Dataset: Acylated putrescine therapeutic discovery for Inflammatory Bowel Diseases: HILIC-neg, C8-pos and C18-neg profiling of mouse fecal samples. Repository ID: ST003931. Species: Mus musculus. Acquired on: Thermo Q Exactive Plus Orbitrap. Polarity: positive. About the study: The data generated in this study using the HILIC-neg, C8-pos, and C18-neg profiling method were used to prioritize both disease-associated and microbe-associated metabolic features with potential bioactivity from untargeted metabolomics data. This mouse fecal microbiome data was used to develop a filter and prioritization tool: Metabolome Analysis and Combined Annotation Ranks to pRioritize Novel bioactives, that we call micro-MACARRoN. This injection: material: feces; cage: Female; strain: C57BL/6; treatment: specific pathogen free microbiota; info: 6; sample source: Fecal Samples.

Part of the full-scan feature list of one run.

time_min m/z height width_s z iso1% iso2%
8.18 576.461 3.9e5 3 1 38 -
8.18 639.515 3.0e5 5 - - -
8.18 684.250 5.5e5 7 - - -
8.19 695.506 3.2e5 5 - - -
8.19 566.926 9.1e5 9 - - -
8.20 556.171 8.2e5 8 2 35 -
8.20 512.446 6.3e5 3 1 41 -
8.20 684.752 3.7e5 5 - - -
8.20 399.399 3.6e5 3 1 44 -
8.20 756.553 1.7e6 6 1 47 -
8.20 706.538 1.7e6 4 - - -
8.20 472.436 1.2e6 5 1 31 -
8.20 614.456 1.1e6 7 2 99 -
8.20 813.264 8.7e5 8 3 137 -
8.20 555.920 8.0e5 7 - - -
8.20 673.244 7.9e5 8 2 46 -
8.20 483.397 7.3e5 3 1 36 -
8.20 891.647 3.9e5 6 - - -
8.20 736.552 3.4e5 9 - - -
8.20 614.707 1.3e6 9 2 46 -
8.20 799.257 9.7e5 8 - - -
8.20 673.495 5.9e5 7 - - -
8.21 798.588 1.2e6 7 3 124 -
8.21 441.394 4.8e5 4 - - -
8.21 1099.622 4.4e5 4 - - -
8.21 683.999 3.7e5 7 2 125 -
8.21 610.482 3.4e5 3 1 47 -
8.21 707.541 7.4e5 4 1 27 -
8.21 877.306 4.2e5 6 - - -
8.21 891.981 3.7e5 2 3 86 -
8.21 469.402 3.3e5 3 - - -
8.21 596.542 3.2e5 3 1 52 -
8.21 652.551 3.1e5 4 1 66 -
8.21 547.328 3.0e5 5 - - -
8.22 672.552 1.6e6 5 1 43 -
8.22 603.951 1.3e6 8 - - -
8.22 446.435 9.0e5 4 - - -
8.22 650.980 7.1e5 7 - - -
8.22 661.986 6.9e5 7 1 43 -
8.22 1071.792 5.3e5 8 2 126 -
8.22 485.358 4.6e5 5 - - -
8.22 453.349 4.2e5 5 1 45 -
8.22 618.524 4.1e5 3 1 51 -
8.22 545.666 4.0e5 9 - - -
8.22 752.728 3.6e5 5 1 67 -
8.22 479.339 3.3e5 5 - - -
8.22 536.165 1.6e6 4 1 47 31
8.22 603.701 1.5e6 9 - - -
8.22 603.450 1.0e6 8 - - -
8.22 662.488 9.7e5 5 - - -
8.22 544.509 8.6e5 3 1 37 -
8.22 567.428 6.6e5 9 - - -
8.22 556.421 6.2e5 7 - - -
8.22 489.391 5.5e5 5 1 32 -
8.22 724.489 3.4e5 4 - - -
8.22 762.609 3.3e5 3 - - -
8.23 829.779 1.5e6 3 1 69 24
8.23 429.409 1.4e6 5 1 39 -
8.23 544.913 8.8e5 9 1 21 -
8.23 662.739 4.5e5 3 - - -
8.23 490.425 3.1e5 7 - - -
8.23 584.501 8.8e5 5 1 37 -
8.23 672.993 5.3e5 9 - - -
8.24 783.913 1.2e6 9 - - -
8.24 545.164 1.2e6 9 - - -
8.24 651.481 9.1e5 6 - - -
8.24 592.443 1.2e6 8 - - -
8.24 651.231 1.0e6 9 - - -
8.24 662.237 1.0e6 7 - - -
8.24 545.415 8.6e5 8 - - -
8.24 862.630 5.9e5 7 - - -
8.24 876.637 3.4e5 9 3 131 -
8.24 447.439 3.1e5 4 - - -
8.24 862.965 3.1e5 7 - - -
8.24 799.926 3.0e5 6 - - -
8.24 530.478 3.7e5 8 - - -
8.25 592.694 1.4e6 9 2 46 -
8.25 726.506 1.3e6 5 1 41 -
8.25 780.553 9.4e5 5 1 45 -
8.25 604.202 6.4e5 7 - - -
8.25 725.557 5.2e5 4 - - -
8.25 1072.796 4.1e5 9 - - -
8.25 580.494 3.1e5 3 - - -
8.26 784.247 1.6e6 9 1 20 -
8.26 862.296 6.0e5 7 - - -
8.26 799.591 5.8e5 9 - - -
8.26 566.551 4.3e5 5 1 33 -
8.26 677.533 4.2e5 4 - - -
8.26 604.453 3.0e5 7 - - -
8.26 630.509 1.1e6 3 1 46 12
8.26 784.916 5.7e5 9 - - -
8.26 709.767 3.5e5 6 2 51 -
8.27 651.732 5.1e5 6 - - -
8.27 848.289 3.7e5 7 - - -
8.27 547.399 1.7e6 4 1 36 -
8.27 861.961 4.2e5 7 - - -
8.28 784.581 1.2e6 11 - - -
8.28 847.621 7.9e5 8 1 23 -
8.28 744.553 5.1e5 4 1 51 -
8.28 582.545 4.9e5 4 1 43 -
8.28 635.465 4.6e5 4 - - -
8.28 526.519 4.4e5 4 1 35 -
8.28 640.224 1.3e6 8 1 11 -
8.28 770.241 7.7e5 8 - - -
8.28 847.955 5.8e5 9 - - -
8.28 582.189 4.8e5 7 - - -
8.28 698.761 4.3e5 6 2 54 -
8.28 581.938 8.5e5 9 - - -
8.28 639.973 8.2e5 7 - - -
8.28 810.549 2.9e5 6 1 44 -
8.29 592.945 8.6e5 7 - - -
8.29 569.381 3.1e5 6 1 45 -
8.29 699.012 4.1e5 6 - - -
8.29 768.554 3.3e5 4 - - -
8.30 628.967 1.0e6 8 - - -
8.30 629.218 1.3e6 8 2 46 -
8.30 451.412 1.3e6 3 1 28 -
8.30 581.687 1.2e6 8 - - -
8.30 640.475 9.7e5 8 - - -
8.30 446.457 7.3e5 3 1 37 -
8.30 687.754 6.0e5 8 2 44 -
8.30 847.286 6.0e5 7 - - -
8.30 770.575 3.2e5 7 - - -
8.30 640.976 2.9e5 6 - - -
8.31 769.237 1.5e6 8 3 113 -
8.31 755.231 1.3e6 9 1 8 -
8.31 832.611 6.8e5 8 1 63 -
8.31 640.725 5.6e5 7 - - -
8.31 429.430 4.5e5 4 1 36 -
8.31 755.900 3.0e5 8 - - -
8.31 687.503 3.9e5 7 - - -
8.32 629.468 1.0e6 7 - - -
8.32 833.280 6.5e5 9 1 12 -
8.32 793.617 5.7e5 4 1 52 17
8.32 688.005 4.6e5 6 - - -
8.32 629.970 3.0e5 3 - - -
8.33 618.211 1.4e6 8 2 44 -
8.33 550.417 1.2e6 4 - - -
8.33 551.423 1.1e6 6 - - -
8.33 617.960 1.0e6 8 2 100 -
8.33 832.945 1.0e6 7 - - -
8.33 306.276 5.6e5 34 1 24 -
8.33 818.938 5.1e5 7 - - -
8.33 549.409 3.5e5 8 - - -
8.33 556.530 3.5e5 4 1 45 -
8.33 285.242 3.0e5 13 - - -
8.33 570.681 1.1e6 9 2 39 -
8.34 660.577 5.3e5 5 1 40 -
8.34 278.245 3.1e5 32 - - -
8.34 740.890 1.2e6 9 - - -
8.34 570.430 8.7e5 8 2 87 -
8.34 676.748 6.7e5 7 - - -
8.34 552.431 5.7e5 10 - - -
8.34 676.497 4.6e5 9 - - -
8.34 695.506 3.7e5 6 1 37 -
8.34 881.309 3.0e5 7 - - -
8.35 896.319 3.3e5 6 - - -
8.35 818.270 1.1e6 9 3 80 -
8.36 559.424 1.2e6 8 2 93 -
8.36 665.741 8.5e5 9 - - -
8.36 676.998 5.6e5 8 - - -
8.36 238.067 3.4e5 33 - - -
8.36 817.935 8.8e5 8 - - -
8.36 237.075 7.9e5 34 - - -
8.37 754.562 1.5e6 10 1 45 -
8.37 606.954 1.0e6 9 2 104 -
8.37 803.260 9.0e5 9 1 59 -
8.37 654.985 8.9e5 9 - - -
8.37 560.176 5.2e5 9 - - -
8.37 677.249 3.3e5 7 - - -
8.37 607.204 1.5e6 9 - - -
8.37 607.706 5.4e5 8 - - -
8.37 734.629 3.2e5 6 1 52 -
8.38 665.992 7.2e5 7 - - -
8.38 556.473 6.4e5 4 1 50 -
8.38 568.493 4.3e5 4 1 38 -
8.38 1070.168 3.3e5 6 1 43 -
8.38 449.154 3.0e5 33 - - -
8.38 520.509 1.4e6 4 1 35 8
8.38 559.675 1.3e6 10 - - -
8.38 803.594 1.2e6 10 3 77 -
8.38 666.243 4.8e5 6 - - -
8.38 881.643 4.5e5 6 - - -
8.39 781.572 9.5e5 3 - - -
8.39 723.519 6.4e5 4 1 70 19
8.39 713.780 4.5e5 6 - - -
8.40 520.436 3.1e5 5 - - -
8.40 700.488 7.2e5 4 1 39 -
8.40 866.968 5.6e5 7 3 87 -
8.40 713.271 3.5e5 8 - - -
8.40 495.308 3.0e5 8 - - -
8.41 788.919 1.5e6 9 3 76 -
8.41 654.735 1.1e6 7 2 44 -
8.41 801.548 9.2e5 3 1 41 15
8.41 713.447 5.0e5 5 - - -
8.41 583.451 4.8e5 8 1 41 -
8.41 881.978 3.9e5 7 - - -
8.41 606.543 3.6e5 5 - - -
8.41 727.572 3.4e5 3 1 41 -
8.41 561.449 3.3e5 5 - - -
8.42 654.484 7.6e5 8 1 30 -
8.42 493.421 9.2e5 3 1 31 -
8.42 702.265 4.5e5 7 - - -
8.42 553.438 3.4e5 8 - - -
8.42 584.561 3.0e5 5 - - -
8.43 596.198 1.2e6 9 2 53 -
8.43 595.947 9.8e5 9 2 99 -
8.43 851.958 5.2e5 8 3 158 -
8.43 488.467 4.0e5 3 1 36 -
8.43 705.590 1.8e6 4 1 44 12
8.43 773.909 1.3e6 8 1 61 -
8.43 585.693 4.7e5 9 - - -
8.43 866.634 4.7e5 8 - - -
8.43 611.463 3.4e5 11 - - -
8.43 690.567 3.3e5 6 1 56 -
8.43 852.961 3.2e5 7 - - -
8.44 643.728 1.3e6 8 2 50 -
8.44 643.477 1.2e6 5 2 83 -
8.44 584.940 1.0e6 7 1 25 -
8.44 837.283 7.2e5 5 - - -
8.44 653.532 3.7e5 5 - - -
8.44 775.247 3.1e5 6 - - -
8.44 632.972 1.2e6 6 - - -
8.44 788.585 1.1e6 10 1 54 -
8.44 691.509 5.8e5 5 - - -
8.44 774.244 1.8e6 9 3 70 -
8.44 585.191 1.3e6 8 - - -
8.44 837.951 7.3e5 7 - - -
8.44 720.554 6.3e5 4 1 43 12
8.44 511.354 5.0e5 3 1 35 -
8.44 633.474 3.6e5 5 - - -
8.45 632.721 1.2e6 9 - - -
8.45 549.449 8.4e5 4 - - -
8.45 532.456 7.1e5 4 1 20 -
8.45 702.014 3.0e5 7 - - -
8.45 585.442 8.7e5 9 - - -
8.46 691.007 4.0e5 7 1 43 -
8.46 837.617 8.9e5 9 1 29 -
8.46 544.493 5.7e5 4 1 48 39
8.46 506.448 4.6e5 4 - - -
8.47 574.185 1.6e6 9 2 42 -
8.47 632.471 9.2e5 8 - - -
8.47 680.251 8.2e5 6 - - -
8.47 550.451 3.3e5 4 - - -
8.47 621.715 1.4e6 8 2 44 -
8.47 822.607 8.5e5 8 - - -
8.47 691.258 6.6e5 6 - - -
8.47 680.000 4.6e5 8 1 57 -
8.48 573.934 1.3e6 9 2 101 -
8.48 633.223 6.0e5 5 - - -
8.48 493.355 3.4e5 5 - - -
8.48 828.551 3.2e5 4 1 45 -
8.48 478.395 5.4e5 4 - - -
8.48 499.373 5.0e5 4 1 32 -
8.48 739.533 3.4e5 6 - - -
8.48 824.564 3.3e5 4 1 46 -
8.49 621.464 9.0e5 8 2 115 -
8.49 823.276 8.0e5 8 - - -
8.49 838.285 4.2e5 9 - - -
8.49 561.344 3.4e5 4 - - -
8.49 477.391 1.7e6 4 - - -
8.50 512.504 6.1e5 5 1 35 -
8.50 486.452 3.2e5 4 1 32 -
8.50 546.455 3.2e5 4 - - -
8.50 532.439 1.2e6 5 1 33 -
8.50 686.593 1.1e6 5 1 48 12
8.50 823.610 4.7e5 8 - - -
8.50 395.367 4.0e5 6 - - -
8.50 495.477 3.3e5 5 1 39 -
8.51 669.495 7.1e5 8 - - -
8.51 515.413 4.7e5 4 1 28 -
8.51 680.753 3.5e5 7 - - -
8.51 658.239 1.0e6 9 2 49 -
8.51 807.932 9.0e5 7 - - -
8.51 537.395 5.6e5 4 1 38 19
8.51 886.315 5.2e5 5 1 19 -
8.52 610.457 1.0e6 7 - - -
8.52 822.942 1.0e6 9 - - -
8.52 669.245 8.4e5 9 2 49 -
8.52 857.299 5.3e5 7 - - -
8.52 871.305 4.7e5 7 3 137 -
8.52 696.649 3.7e5 4 1 48 -
8.52 886.650 3.6e5 9 - - -
8.52 848.538 3.4e5 3 1 48 -
8.52 610.708 1.3e6 8 2 43 -
8.52 540.535 1.3e6 4 1 39 8
8.52 562.517 1.2e6 4 1 40 -
8.53 808.266 1.2e6 9 3 79 -
8.53 668.994 6.1e5 9 1 35 -
8.53 865.528 3.3e5 3 - - -
8.53 647.984 2.9e5 5 - - -
8.53 610.959 9.8e5 9 - - -
8.53 885.980 3.0e5 7 - - -
8.54 804.551 1.1e6 3 1 53 -
8.54 599.449 9.2e5 8 2 102 -
8.54 856.630 5.2e5 8 - - -
8.54 694.510 4.1e5 8 1 59 -
8.54 717.026 3.5e5 6 - - -
8.54 793.591 1.4e6 8 - - -
8.54 740.521 5.9e5 4 1 50 -
8.54 706.019 4.3e5 4 - - -
8.55 647.483 9.6e5 8 - - -
8.55 808.935 5.2e5 8 - - -
8.55 512.483 3.8e5 3 - - -
8.55 716.774 3.4e5 6 - - -
8.55 647.232 1.2e6 8 - - -
8.55 657.988 7.3e5 7 2 125 -
8.56 793.925 9.9e5 9 1 11 -
8.56 764.558 4.6e5 5 - - -
8.56 646.981 8.9e5 7 - - -
8.56 728.619 7.3e5 3 1 51 22
8.56 856.964 7.2e5 7 - - -
8.56 546.524 6.9e5 4 1 38 -
8.56 705.769 4.7e5 7 2 47 -
8.56 600.204 4.5e5 9 - - -
8.57 588.445 1.3e6 8 2 91 -
8.57 538.519 7.1e5 4 1 32 -
8.57 647.733 5.9e5 6 - - -
8.57 586.439 4.8e5 3 1 42 -
8.57 871.974 4.2e5 7 - - -
8.57 568.566 4.0e5 3 1 38 -
8.57 615.498 3.0e5 4 - - -
8.57 646.540 1.3e6 4 1 45 15
8.57 793.256 1.0e6 8 1 54 -
8.57 705.519 3.5e5 7 - - -
8.57 587.464 1.4e6 4 1 35 8
8.57 582.509 1.3e6 4 1 35 6
8.57 653.454 1.1e6 4 1 45 16
8.57 694.762 6.1e5 6 - - -
8.57 704.567 5.7e5 5 1 49 -
8.57 674.593 4.3e5 5 1 48 -
8.57 857.633 3.1e5 7 - - -
8.58 779.250 1.7e6 9 1 10 -
8.58 709.522 1.3e6 5 1 41 -
8.58 599.702 1.2e6 9 - - -
8.58 636.476 9.7e5 7 - - -
8.58 842.623 5.9e5 9 - - -
8.58 601.495 4.5e5 4 1 53 -
8.58 683.504 4.0e5 8 - - -
8.58 779.585 8.7e5 7 - - -
8.59 842.289 8.1e5 7 1 21 -
8.59 589.197 6.8e5 9 - - -
8.59 842.958 3.2e5 7 - - -
8.59 779.919 3.6e5 7 - - -
8.60 684.006 5.9e5 8 - - -
8.60 746.569 5.1e5 5 1 45 -
8.60 778.581 1.7e6 9 3 136 -
8.60 635.975 8.3e5 9 - - -
8.61 588.695 1.7e6 9 1 7 -
8.61 841.955 5.6e5 8 - - -
8.61 695.013 4.9e5 7 - - -
8.61 636.225 1.1e6 10 2 47 -
8.61 624.968 8.0e5 8 - - -
8.61 537.535 5.7e5 4 1 32 -
8.61 532.472 4.1e5 4 1 46 -
8.61 828.282 3.7e5 7 - - -
8.62 905.663 3.1e5 7 - - -
8.62 795.631 1.1e6 5 1 50 16
8.62 684.257 3.1e5 9 - - -
8.63 625.219 1.1e6 8 - - -
8.63 672.749 7.5e5 9 2 56 -
8.63 827.279 6.5e5 8 3 122 -
8.63 672.498 5.4e5 9 2 118 -
8.64 625.469 8.1e5 10 - - -
8.64 683.755 6.2e5 8 - - -
8.64 625.720 4.8e5 8 - - -
8.64 692.522 4.6e5 8 1 40 -
8.65 827.948 6.4e5 8 - - -
8.65 812.603 5.9e5 5 1 67 -
8.65 299.258 3.8e5 7 1 21 -
8.65 614.714 4.5e5 8 - - -
8.65 875.977 3.6e5 8 3 120 -
8.65 754.634 3.4e5 4 1 54 24
8.65 558.509 1.6e6 7 1 39 -
8.65 572.524 3.6e5 9 1 43 -
8.66 709.272 4.1e5 8 - - -
8.66 614.212 1.0e6 7 1 10 -
8.66 613.961 8.8e5 8 2 88 -
8.67 667.548 1.1e6 4 1 43 11
8.67 661.742 1.1e6 7 1 9 -
8.67 812.938 9.7e5 9 3 77 -
8.67 661.492 6.8e5 8 2 117 -
8.67 409.383 6.5e5 7 1 33 -
8.67 561.487 6.3e5 4 1 39 -
8.67 578.514 6.1e5 4 1 41 -
8.67 717.563 6.0e5 5 - - -
8.67 534.452 5.7e5 3 1 33 -
8.67 718.570 5.1e5 5 1 33 -
8.67 742.539 3.2e5 5 1 35 -
8.67 786.591 1.4e6 5 - - -
8.67 807.570 3.9e5 5 - - -
8.68 876.646 3.4e5 9 - - -
8.68 662.244 4.7e5 7 - - -
8.69 808.584 1.5e6 6 1 59 -
8.69 806.567 7.5e5 5 - - -
8.69 756.551 4.2e5 4 1 46 -
8.69 798.263 1.7e6 9 1 18 -
8.69 790.640 8.6e5 3 1 48 14
8.69 812.621 8.1e5 3 1 51 17
8.69 709.021 3.1e5 3 - - -
